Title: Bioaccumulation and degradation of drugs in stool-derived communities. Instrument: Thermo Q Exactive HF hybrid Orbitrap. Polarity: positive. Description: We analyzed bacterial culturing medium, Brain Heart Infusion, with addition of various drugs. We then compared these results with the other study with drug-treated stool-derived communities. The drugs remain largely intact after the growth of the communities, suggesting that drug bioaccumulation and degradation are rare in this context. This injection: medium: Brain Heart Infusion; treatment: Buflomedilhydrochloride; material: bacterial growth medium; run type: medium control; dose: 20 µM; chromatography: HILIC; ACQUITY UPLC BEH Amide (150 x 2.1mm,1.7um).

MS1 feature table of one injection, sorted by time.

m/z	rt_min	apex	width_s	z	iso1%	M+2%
185.0556	2.25	1.1e6	2	-	-	-
160.1080	2.26	2.5e6	2	-	-	-
202.0823	2.26	2.4e6	2	-	-	-
247.1078	2.26	2.1e6	2	-	-	-
146.0811	2.26	1.5e6	2	-	-	-
63.7905	2.26	1.3e6	2	-	-	-
375.1911	2.26	1.1e6	2	-	-	-
157.1084	2.26	1.1e6	2	-	-	-
159.1240	2.26	1.0e6	2	-	-	-
371.1926	2.26	8.1e5	2	-	-	-
253.0292	2.26	7.8e5	2	-	-	-
237.1345	2.26	6.6e5	2	-	-	-
417.2163	2.26	5.0e5	4	-	-	-
194.1288	2.26	4.3e5	2	-	-	-
70.0659	2.26	3.7e5	2	-	-	-
167.1177	2.26	3.6e5	2	-	-	-
272.1234	2.26	3.5e5	2	-	-	-
380.2178	2.26	3.5e5	4	-	-	-
141.1022	2.27	4.1e6	2	-	-	-
132.0656	2.27	2.4e6	2	-	-	-
273.1916	2.27	2.4e6	2	-	-	-
490.2758	2.27	1.8e6	2	-	-	-
199.0714	2.27	1.8e6	3	-	-	-
110.0714	2.27	1.1e6	2	-	-	-
336.1917	2.27	1.1e6	7	1	30	-
223.1074	2.27	7.4e5	2	-	-	-
427.2070	2.27	7.3e5	2	-	-	-
181.1083	2.27	6.3e5	2	-	-	-
257.1496	2.27	5.4e5	4	-	-	-
338.1347	2.27	5.3e5	2	-	-	-
332.1275	2.27	5.2e5	2	-	-	-
224.1393	2.27	4.9e5	1	-	-	-
126.0551	2.27	3.8e5	2	-	-	-
227.1390	2.27	4.2e6	2	1	13	-
408.2241	2.27	3.3e6	2	-	-	-
260.1427	2.27	3.1e6	2	-	-	-
210.1004	2.27	2.0e6	2	-	-	-
287.1715	2.27	2.0e6	2	-	-	-
116.0707	2.27	1.9e6	3	-	-	-
84.9116	2.27	1.2e6	3	-	-	-
288.1556	2.27	1.0e6	2	-	-	-
217.1180	2.27	1.0e6	3	-	-	-
189.1133	2.27	8.9e5	2	-	-	-
252.1454	2.27	8.0e5	2	-	-	-
235.1438	2.27	7.9e5	2	-	-	-
201.1233	2.27	7.9e5	1	-	-	-
86.9090	2.27	6.4e5	2	-	-	-
321.1556	2.27	5.7e5	2	-	-	-
698.3864	2.27	4.6e5	2	-	-	-
368.2181	2.27	4.3e5	2	-	-	-
261.1268	2.27	3.8e5	2	-	-	-
477.2376	2.28	3.4e6	2	1	20	-
84.0812	2.28	3.0e6	2	-	-	-
589.3339	2.28	3.0e6	1	-	-	-
601.3345	2.28	1.1e6	3	-	-	-
489.2704	2.28	6.9e5	2	-	-	-
213.1596	2.28	5.7e5	2	-	-	-
130.0500	2.28	5.5e5	3	-	-	-
159.0917	2.29	3.9e6	2	-	-	-
409.1871	2.29	3.6e6	1	-	-	-
553.3343	2.29	3.1e6	4	1	27	-
515.1935	2.29	2.8e6	2	-	-	-
591.2899	2.29	2.6e6	2	-	-	-
132.0808	2.29	2.4e6	1	-	-	-
145.1083	2.29	2.3e6	3	-	-	-
206.0945	2.29	2.3e6	2	-	-	-
269.1261	2.29	1.9e6	1	-	-	-
215.1388	2.29	1.7e6	2	-	-	-
96.3097	2.29	1.6e6	2	-	-	-
301.0949	2.29	1.4e6	4	-	-	-
370.1740	2.29	1.4e6	3	-	-	-
170.0599	2.29	1.1e6	1	-	-	-
96.3117	2.29	1.1e6	1	-	-	-
240.1451	2.29	9.9e5	2	-	-	-
105.7985	2.29	9.4e5	2	-	-	-
91.0545	2.29	4.1e6	2	-	-	-
144.0808	2.29	4.0e6	2	-	-	-
315.1816	2.29	2.0e6	2	-	-	-
77.0394	2.29	1.9e6	2	-	-	-
166.6877	2.29	1.8e6	1	-	-	-
190.0860	2.29	1.8e6	2	-	-	-
121.0779	2.29	1.8e6	2	-	-	-
146.1652	2.29	1.5e6	4	-	-	-
332.2180	2.29	1.5e6	8	-	-	-
93.0702	2.29	1.2e6	2	-	-	-
297.1323	2.29	9.0e5	2	-	-	-
105.0701	2.29	8.0e5	2	-	-	-
354.9412	2.29	7.4e5	2	-	-	-
121.0648	2.29	7.1e5	2	-	-	-
211.1441	2.29	5.8e5	2	-	-	-
104.0626	2.29	5.7e5	2	-	-	-
130.0652	2.30	2.1e6	3	-	-	-
484.0436	2.30	2.0e6	2	-	-	-
207.1128	2.30	1.5e6	2	-	-	-
315.9304	2.30	1.2e6	2	-	-	-
112.8959	2.30	3.4e6	3	-	-	-
437.2161	2.30	2.1e6	4	-	-	-
244.0928	2.30	1.1e6	3	-	-	-
112.0507	2.30	1.1e6	2	-	-	-
329.0050	2.30	1.1e6	7	-	-	-
399.8921	2.30	6.4e5	2	-	-	-
314.2071	2.30	5.5e5	3	-	-	-
325.9594	2.31	3.8e6	2	-	-	-
282.0485	2.31	3.8e6	3	-	-	-
409.9207	2.31	3.1e6	2	-	-	-
433.2444	2.31	2.2e6	3	1	36	-
471.2004	2.31	1.8e6	3	-	-	-
201.0887	2.31	1.5e6	3	-	-	-
404.1348	2.31	1.4e6	3	-	-	-
114.8929	2.31	1.2e6	3	-	-	-
403.1490	2.31	8.8e5	2	-	-	-
254.2393	2.31	8.5e5	5	-	-	-
602.3656	2.31	7.6e5	3	-	-	-
378.1194	2.31	6.7e5	3	-	-	-
79.9901	2.31	6.4e5	3	-	-	-
206.8858	2.32	2.4e6	3	-	-	-
252.0456	2.32	2.0e6	4	-	-	-
302.1498	2.32	1.7e6	3	-	-	-
124.9226	2.32	1.6e6	2	-	-	-
375.9364	2.32	4.2e6	2	-	-	-
265.1117	2.32	3.5e6	3	-	-	-
465.1745	2.32	1.9e6	2	-	-	-
399.2599	2.32	1.6e6	7	-	-	-
293.9730	2.32	1.6e6	2	-	-	-
345.1841	2.32	1.5e6	2	-	-	-
377.9341	2.32	1.3e6	2	-	-	-
488.0958	2.32	1.1e6	2	-	-	-
379.0621	2.32	1.1e6	2	-	-	-
543.8591	2.32	1.0e6	2	-	-	-
558.3133	2.32	9.6e5	2	-	-	-
208.8840	2.32	9.2e5	2	-	-	-
173.1285	2.33	2.7e6	3	-	-	-
427.2185	2.33	1.9e6	3	-	-	-
292.8452	2.33	1.7e6	3	-	-	-
459.8978	2.33	1.7e6	2	-	-	-
461.0254	2.33	1.5e6	2	-	-	-
544.9863	2.33	1.0e6	2	-	-	-
294.2276	2.33	7.6e5	2	-	-	-
365.1932	2.33	6.7e5	2	-	-	-
75.0322	2.33	6.6e5	2	-	-	-
458.7704	2.33	6.1e5	2	-	-	-
442.2659	2.33	4.4e5	3	-	-	-
209.1284	2.34	2.9e6	2	-	-	-
524.3078	2.34	2.1e6	3	-	-	-
132.5285	2.34	1.9e6	2	-	-	-
131.6773	2.34	1.8e6	2	-	-	-
195.1604	2.34	1.6e6	2	-	-	-
469.1879	2.34	8.6e5	4	-	-	-
679.8586	2.34	6.4e5	2	-	-	-
441.2336	2.34	6.0e5	2	-	-	-
548.3062	2.34	6.0e5	2	-	-	-
374.8086	2.34	4.9e5	2	-	-	-
463.2549	2.34	4.4e5	4	-	-	-
242.1611	2.34	1.6e6	4	-	-	-
431.2319	2.34	1.2e6	3	-	-	-
227.1522	2.34	8.8e5	2	-	-	-
389.0275	2.34	4.9e5	2	-	-	-
295.1652	2.35	2.4e6	4	-	-	-
305.0664	2.35	1.5e6	3	-	-	-
618.2590	2.35	1.3e6	2	-	-	-
391.2075	2.35	7.7e5	2	-	-	-
728.4082	2.35	6.6e5	4	-	-	-
330.1661	2.36	3.6e6	5	-	-	-
196.0969	2.36	2.1e6	2	-	-	-
588.3499	2.36	1.5e6	2	-	-	-
300.0415	2.36	1.4e6	2	-	-	-
102.1280	2.36	1.3e6	4	-	-	-
360.1917	2.36	1.2e6	2	-	-	-
227.1389	2.36	1.2e6	2	-	-	-
230.1519	2.36	1.1e6	2	-	-	-
569.7705	2.36	1.1e6	2	2	70	-
366.2022	2.36	8.5e5	3	-	-	-
359.2287	2.36	8.3e5	7	-	-	-
286.1397	2.36	8.2e5	2	-	-	-
171.1128	2.36	6.5e5	1	-	-	-
607.3810	2.36	6.3e5	2	-	-	-
243.0601	2.36	5.3e5	2	-	-	-
141.0005	2.36	5.2e5	2	-	-	-
233.0435	2.36	2.6e6	2	-	-	-
550.7924	2.36	1.8e6	2	-	-	-
711.3600	2.36	1.7e6	2	2	91	-
631.3453	2.36	1.3e6	2	-	-	-
203.2231	2.36	7.0e5	2	-	-	-
384.1893	2.36	6.9e5	2	-	-	-
616.3392	2.36	5.5e5	2	-	-	-
776.9069	2.36	5.2e5	2	-	-	-
340.1635	2.37	3.7e6	2	-	-	-
144.1019	2.37	2.9e6	2	-	-	-
182.0812	2.37	2.5e6	2	-	-	-
270.1560	2.37	1.7e6	2	-	-	-
368.1218	2.37	1.6e6	3	-	-	-
461.2606	2.37	1.5e6	3	-	-	-
479.2977	2.37	8.9e5	2	-	-	-
239.1138	2.37	7.0e5	2	-	-	-
169.0973	2.37	5.1e5	2	-	-	-
322.1761	2.38	4.1e6	2	-	-	-
360.1320	2.38	2.7e6	2	-	-	-
212.1394	2.38	1.9e6	2	-	-	-
358.1198	2.38	1.7e6	2	-	-	-
356.1582	2.38	1.3e6	2	-	-	-
204.1231	2.38	8.2e5	2	-	-	-
242.1136	2.38	6.5e5	2	-	-	-
343.2340	2.38	4.2e6	1	-	-	-
275.1713	2.38	4.1e6	2	-	-	-
326.2075	2.38	3.2e6	2	-	-	-
320.1635	2.38	3.1e6	2	-	-	-
318.2024	2.38	1.8e6	2	-	-	-
591.2542	2.38	1.7e6	1	-	-	-
617.3295	2.38	1.7e6	2	-	-	-
614.3061	2.38	1.6e6	5	-	-	-
839.4471	2.38	1.5e6	2	-	-	-
87.0938	2.38	1.3e6	2	-	-	-
102.0916	2.38	9.0e5	2	-	-	-
553.2980	2.39	3.5e6	2	1	25	-
329.1822	2.39	3.2e6	1	-	-	-
821.4401	2.39	1.9e6	2	-	-	-
859.3950	2.39	1.9e6	3	-	-	-
281.0648	2.39	1.4e6	3	-	-	-
104.0708	2.39	1.3e6	3	-	-	-
117.7267	2.40	4.0e6	1	-	-	-
249.1268	2.40	3.8e6	3	-	-	-
198.1235	2.40	8.8e5	3	-	-	-
462.3040	2.40	4.2e6	2	-	-	-
257.1474	2.40	2.8e6	2	-	-	-
140.0682	2.40	2.5e6	3	-	-	-
236.1620	2.40	2.0e6	2	-	-	-
88.1124	2.40	1.0e6	10	-	-	-
443.2861	2.41	3.6e6	2	-	-	-
302.5204	2.41	3.0e6	1	-	-	-
292.1655	2.42	3.6e6	3	-	-	-
70.0656	2.42	2.4e6	2	-	-	-
635.3395	2.42	4.0e6	3	1	42	-
326.1477	2.42	3.5e6	2	-	-	-
97.0763	2.42	2.0e6	2	-	-	-
600.2465	2.43	3.2e6	2	-	-	-
300.1918	2.43	1.9e6	3	-	-	-
673.2954	2.43	1.8e6	4	-	-	-
876.3994	2.43	1.3e6	2	-	-	-
64.0381	2.43	9.0e5	4	-	-	-
208.1808	2.44	4.0e6	2	-	-	-
747.3377	2.44	3.1e6	2	1	29	-
243.1089	2.44	2.2e6	2	-	-	-
805.3900	2.44	2.0e6	2	-	-	-
224.1394	2.44	1.7e6	2	-	-	-
518.2642	2.44	1.5e6	2	-	-	-
510.3287	2.44	1.4e6	2	-	-	-
419.7271	2.44	1.2e6	3	-	-	-
486.2923	2.44	1.2e6	1	-	-	-
814.4571	2.44	1.1e6	2	-	-	-
389.2393	2.44	1.1e6	2	-	-	-
383.2289	2.44	1.0e6	2	-	-	-
610.3559	2.44	9.3e5	2	-	-	-
284.1969	2.44	9.3e5	1	-	-	-
380.1927	2.44	8.3e5	2	-	-	-
751.3668	2.44	7.8e5	2	-	-	-
399.2603	2.44	6.6e5	2	-	-	-
276.1343	2.44	3.0e6	2	-	-	-
417.2134	2.44	2.2e6	3	1	23	-
314.2074	2.44	9.2e5	2	-	-	-
357.1770	2.44	8.7e5	4	-	-	-
736.4298	2.44	7.9e5	2	-	-	-
134.0312	2.44	7.0e5	2	-	-	-
274.1399	2.44	6.0e5	1	-	-	-
102.0552	2.45	4.3e6	2	-	-	-
151.0578	2.45	3.0e6	2	-	-	-
195.1605	2.45	2.9e6	2	-	-	-
553.3344	2.45	2.0e6	3	1	57	-
242.1135	2.45	1.9e6	2	-	-	-
796.3640	2.45	1.8e6	2	1	37	-
141.0819	2.45	1.5e6	2	-	-	-
61.0113	2.45	1.5e6	2	-	-	-
87.0267	2.45	1.2e6	2	-	-	-
450.2445	2.45	1.2e6	3	-	-	-
145.0972	2.45	1.1e6	2	-	-	-
254.1610	2.45	1.0e6	2	-	-	-
401.2872	2.45	9.9e5	2	-	-	-
157.1022	2.45	9.6e5	2	-	-	-
167.0897	2.45	8.3e5	5	-	-	-
166.0532	2.45	7.5e5	3	-	-	-
241.1547	2.45	6.9e5	2	-	-	-
112.1032	2.45	6.8e5	2	-	-	-
442.2659	2.45	5.3e5	2	-	-	-
364.1883	2.45	5.1e5	2	-	-	-
403.2553	2.45	5.0e5	3	-	-	-
311.1711	2.45	3.4e5	3	-	-	-
306.1468	2.46	1.2e6	3	-	-	-
221.0919	2.46	1.2e6	2	-	-	-
126.1027	2.46	1.2e6	2	-	-	-
781.3927	2.46	5.5e5	3	-	-	-
444.2818	2.46	5.3e5	3	-	-	-
377.1916	2.46	5.0e5	3	-	-	-
769.4822	2.46	4.9e5	2	-	-	-
167.0816	2.46	4.2e5	3	-	-	-
212.1031	2.46	3.7e5	2	-	-	-
368.2293	2.46	3.3e5	3	-	-	-
72.4882	2.46	2.3e6	3	-	-	-
72.4895	2.46	1.2e6	2	-	-	-
652.9042	2.46	1.2e6	2	-	-	-
429.2707	2.46	1.2e6	4	-	-	-
155.0815	2.46	1.0e6	3	-	-	-
163.0979	2.46	9.9e5	2	-	-	-
217.1183	2.46	8.1e5	3	-	-	-
359.2288	2.46	6.9e5	3	-	-	-
163.1022	2.46	6.7e5	2	-	-	-
72.5997	2.46	6.4e5	2	-	-	-
231.1703	2.46	6.0e5	3	-	-	-
352.1867	2.46	6.0e5	3	-	-	-
382.2450	2.46	4.5e5	3	-	-	-
375.2125	2.46	4.4e5	3	-	-	-
185.0921	2.46	4.2e5	2	-	-	-
84.2664	2.46	4.1e5	3	-	-	-
189.0870	2.46	4.0e5	2	-	-	-
244.1295	2.46	3.3e5	2	-	-	-
288.6789	2.46	3.0e5	3	-	-	-
378.2023	2.47	4.0e6	3	1	17	-
330.2025	2.47	2.2e6	3	1	20	-
472.2765	2.47	1.9e6	3	1	23	-
270.1560	2.47	1.8e6	3	-	-	-
274.1761	2.47	1.6e6	3	-	-	-
449.2395	2.47	1.5e6	3	-	-	-
157.0973	2.47	1.5e6	3	-	-	-
84.0812	2.47	1.4e6	7	-	-	-
357.2132	2.47	1.3e6	3	1	23	-
263.1715	2.47	6.5e5	2	-	-	-
350.1727	2.47	5.5e5	3	-	-	-
391.2083	2.47	5.0e5	2	-	-	-
525.3046	2.47	4.0e5	2	-	-	-
251.1853	2.47	3.0e5	4	-	-	-
411.2602	2.48	4.0e6	3	1	24	-
286.1761	2.48	3.8e6	2	1	16	-
86.0604	2.48	1.9e6	2	-	-	-
187.1077	2.48	1.5e6	2	-	-	-
546.2925	2.48	1.4e6	3	1	36	-
373.2445	2.48	1.3e6	4	-	-	-
245.1497	2.48	1.3e6	3	-	-	-
470.2974	2.48	1.2e6	3	1	24	-
698.4084	2.48	1.1e6	3	1	40	-
289.1394	2.48	1.1e6	3	-	-	-
103.0869	2.48	8.6e5	2	-	-	-
415.2552	2.48	8.2e5	4	-	-	-
218.1024	2.48	8.1e5	2	-	-	-
365.1921	2.48	7.9e5	3	-	-	-
620.2731	2.48	7.1e5	2	-	-	-
254.1136	2.48	7.1e5	2	-	-	-
158.0812	2.48	7.1e5	2	-	-	-
302.2074	2.48	6.5e5	3	-	-	-
447.2269	2.48	5.6e5	3	-	-	-
229.1183	2.48	5.1e5	3	-	-	-
385.2082	2.48	4.6e5	2	-	-	-
118.5972	2.48	4.0e5	2	-	-	-
540.3086	2.48	3.6e5	3	-	-	-
506.2976	2.48	3.5e5	2	-	-	-
176.0917	2.48	3.4e5	2	-	-	-
484.2404	2.48	3.3e5	2	-	-	-
659.3401	2.48	3.7e6	3	1	37	8
686.3986	2.48	3.4e6	3	1	32	9
245.1608	2.48	2.9e6	2	-	-	-
130.0864	2.48	2.8e6	2	-	-	-
181.0972	2.48	2.3e6	3	1	9	-
780.3906	2.48	2.0e6	3	-	-	-
245.1245	2.48	1.9e6	2	-	-	-
262.1187	2.48	1.3e6	2	-	-	-
367.1502	2.48	8.5e5	2	-	-	-
224.1757	2.48	7.6e5	2	-	-	-
446.2608	2.48	5.9e5	3	-	-	-
156.0768	2.48	5.8e5	2	-	-	-
201.1234	2.48	5.6e5	2	-	-	-
226.0821	2.48	5.1e5	2	-	-	-
159.0764	2.48	4.6e5	4	-	-	-
147.0895	2.48	4.6e5	2	-	-	-
226.1187	2.48	4.2e5	2	-	-	-
488.2517	2.48	3.7e5	2	-	-	-
312.1918	2.48	3.3e5	3	-	-	-
74.9307	2.48	3.2e5	2	-	-	-
74.0969	2.49	3.0e6	16	1	6	-
681.3219	2.49	1.7e6	3	1	25	-
89.0713	2.49	1.1e6	2	-	-	-
122.0636	2.49	9.2e5	2	-	-	-
141.0659	2.49	8.5e5	3	-	-	-
183.1129	2.49	7.5e5	3	-	-	-
354.2001	2.49	6.2e5	4	-	-	-
310.1739	2.49	5.6e5	3	-	-	-
105.0371	2.49	5.4e5	2	-	-	-
126.0551	2.49	3.3e5	4	-	-	-
720.3909	2.49	3.3e5	3	-	-	-
202.1300	2.49	3.2e5	2	-	-	-
225.1211	2.50	2.9e6	2	1	12	-
243.1340	2.50	1.9e6	3	1	8	-
551.2997	2.50	1.7e6	2	2	56	-
573.2819	2.50	1.3e6	2	2	60	-
222.1213	2.50	1.0e6	1	-	-	-
181.0584	2.50	8.7e5	1	-	-	-
134.1127	2.50	7.8e5	2	-	-	-
709.3847	2.50	5.5e5	1	-	-	-
588.3032	2.50	5.0e5	3	-	-	-
562.7915	2.50	4.0e5	2	-	-	-
316.1504	2.50	3.7e5	4	-	-	-
525.2670	2.50	1.6e6	2	1	25	-
247.1030	2.50	1.5e6	4	-	-	-
124.0870	2.50	1.4e6	6	-	-	-
